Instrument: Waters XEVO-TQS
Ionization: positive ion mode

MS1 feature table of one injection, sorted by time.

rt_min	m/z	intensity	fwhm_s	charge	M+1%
4.86	61.132	2.4e6	13	-	-
4.88	184.792	1.2e7	7	-	-
4.88	80.994	1.0e7	21	-	-
4.88	184.665	1.0e7	9	-	-
4.88	184.982	1.0e7	8	-	-
4.88	185.045	1.0e7	8	-	-
4.88	184.729	9.9e6	7	-	-
4.88	184.855	9.5e6	7	-	-
4.88	185.235	8.9e6	8	-	-
4.88	184.918	8.1e6	20	-	-
4.88	172.268	6.1e6	12	-	-
4.88	184.539	5.3e6	19	-	-
4.88	142.729	4.6e6	60	-	-
4.88	184.476	4.3e6	16	-	-
4.88	88.900	4.0e6	14	-	-
4.88	156.581	3.7e6	38	-	-
4.88	109.711	3.0e6	13	-	-
4.88	91.304	2.8e6	20	-	-
4.88	143.994	2.8e6	12	-	-
4.88	59.804	2.7e6	10	-	-
4.88	156.518	2.5e6	10	-	-
4.90	184.602	1.0e7	5	-	-
4.90	185.108	9.2e6	8	-	-
4.90	185.171	8.0e6	8	-	-
4.90	185.298	7.7e6	8	-	-
4.90	185.361	6.0e6	4	-	-
4.90	138.554	3.5e6	17	-	-
4.90	214.521	3.4e6	20	-	-
4.90	142.602	2.4e6	7	-	-
4.91	102.247	4.4e6	17	-	-
4.91	184.412	3.1e6	11	-	-
4.93	158.036	3.1e6	12	-	-
4.93	157.909	2.6e6	17	-	-
4.95	298.837	2.1e7	4	-	-
4.95	299.090	1.8e7	4	-	-
4.95	299.026	1.8e7	4	-	-
4.95	299.216	1.7e7	4	-	-
4.95	299.279	1.6e7	4	-	-
4.95	298.773	1.6e7	4	-	-
4.95	298.963	1.6e7	4	-	-
